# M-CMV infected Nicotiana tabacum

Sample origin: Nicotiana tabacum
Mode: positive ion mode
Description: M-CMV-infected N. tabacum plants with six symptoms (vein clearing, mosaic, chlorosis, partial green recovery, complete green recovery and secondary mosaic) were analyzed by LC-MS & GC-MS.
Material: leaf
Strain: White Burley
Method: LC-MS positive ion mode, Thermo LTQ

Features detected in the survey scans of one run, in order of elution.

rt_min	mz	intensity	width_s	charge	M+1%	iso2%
3.59	474.2	1.8e4	3	-	-	-
3.59	523.4	1.6e4	5	-	-	-
3.59	320.3	1.5e4	2	-	-	-
3.59	319.2	1.5e4	2	-	-	-
3.59	462.0	1.2e4	3	-	-	-
3.59	579.2	4.4e4	3	-	-	-
3.59	580.2	4.3e4	2	1	42	-
3.59	599.2	4.1e4	1	-	-	-
3.59	475.5	3.8e4	3	1	28	-
3.59	411.4	2.4e4	2	-	-	-
3.59	566.1	1.8e4	2	-	-	-
3.59	456.3	1.7e4	2	-	-	-
3.59	256.1	1.5e4	8	-	-	-
3.59	805.5	1.3e4	4	-	-	-
3.60	595.2	7.1e4	3	-	-	-
3.60	315.1	6.8e4	3	-	-	-
3.60	413.3	6.6e4	3	1	35	-
3.60	316.2	5.9e4	2	1	32	-
3.60	594.0	4.8e4	3	-	-	-
3.60	415.2	4.4e4	2	-	-	-
3.60	220.2	4.2e4	4	-	-	-
3.60	517.2	4.2e4	2	-	-	-
3.60	228.0	4.1e4	3	-	-	-
3.60	381.4	4.0e4	3	-	-	-
3.60	240.1	3.2e4	3	-	-	-
3.60	314.2	2.9e4	4	-	-	-
3.60	518.4	2.6e4	5	-	-	-
3.60	311.3	2.3e4	5	-	-	-
3.60	333.2	2.3e4	2	-	-	-
3.60	481.0	2.2e4	3	1	50	-
3.60	619.8	2.0e4	2	-	-	-
3.60	453.8	1.8e4	2	-	-	-
3.60	373.9	1.8e4	3	-	-	-
3.60	353.4	1.8e4	4	-	-	-
3.60	742.8	1.7e4	3	-	-	-
3.60	419.3	1.7e4	2	1	40	-
3.60	714.6	1.7e4	1	-	-	-
3.60	691.4	1.7e4	3	-	-	-
3.60	765.3	1.6e4	1	-	-	-
3.60	364.4	1.5e4	4	-	-	-
3.60	577.6	1.4e4	3	-	-	-
3.60	549.4	1.3e4	5	-	-	-
3.60	412.8	6.0e4	3	-	-	-
3.60	594.4	5.4e4	4	-	-	-
3.60	165.0	3.5e4	22	-	-	-
3.60	407.1	2.7e4	3	-	-	-
3.60	416.3	2.7e4	3	-	-	-
3.60	450.8	2.6e4	3	-	-	-
3.60	329.6	2.5e4	4	-	-	-
3.60	469.5	2.4e4	3	-	-	-
3.60	417.3	2.2e4	3	-	-	-
3.60	519.2	1.9e4	4	-	-	-
3.60	358.4	1.9e4	2	-	-	-
3.60	318.1	1.8e4	3	-	-	-
3.60	442.9	1.5e4	1	-	-	-
3.60	431.5	1.5e4	3	-	-	-
3.60	439.3	1.5e4	2	-	-	-
3.60	462.9	1.2e4	4	-	-	-
3.60	423.6	1.2e4	4	-	-	-
3.61	610.4	5.1e4	3	-	-	-
3.61	445.0	4.5e4	3	-	-	-
3.61	226.1	3.7e4	2	-	-	-
3.61	331.1	3.4e4	3	-	-	-
3.61	254.1	3.0e4	2	-	-	-
3.61	600.1	2.7e4	1	-	-	-
3.61	227.1	2.4e4	3	-	-	-
3.61	408.2	2.2e4	3	-	-	-
3.61	332.4	2.0e4	2	-	-	-
3.61	298.1	1.9e4	7	-	-	-
3.61	268.1	1.8e4	3	-	-	-
3.61	346.2	1.8e4	2	-	-	-
3.61	270.3	1.8e4	2	-	-	-
3.61	349.3	1.6e4	4	-	-	-
3.61	255.2	1.6e4	5	-	-	-
3.61	256.3	1.4e4	5	-	-	-
3.61	467.1	1.4e4	2	-	-	-
3.61	563.1	1.4e4	2	-	-	-
3.61	841.6	1.2e4	2	-	-	-
3.61	338.5	1.2e4	3	-	-	-
3.62	405.0	5.3e4	2	-	-	-
3.62	609.9	4.4e4	3	-	-	-
3.62	448.3	3.4e4	4	-	-	-
3.62	140.1	3.2e4	2	-	-	-
3.62	616.2	3.1e4	3	-	-	-
3.62	297.0	2.5e4	3	-	-	-
3.62	337.2	2.3e4	4	-	-	-
3.62	311.7	2.2e4	6	-	-	-
3.62	289.8	2.2e4	2	-	-	-
3.62	449.2	1.9e4	4	-	-	-
3.62	340.4	1.6e4	3	-	-	-
3.62	516.0	1.6e4	3	-	-	-
3.62	284.3	1.6e4	2	-	-	-
3.62	348.3	1.4e4	5	-	-	-
3.62	775.8	1.4e4	3	-	-	-
3.62	453.1	1.4e4	2	-	-	-
3.62	534.7	1.2e4	2	-	-	-
3.63	357.5	3.1e4	2	-	-	-
3.63	137.0	2.5e4	18	-	-	-
3.64	357.3	4.2e4	3	-	-	-
3.64	700.3	3.1e4	2	1	55	-
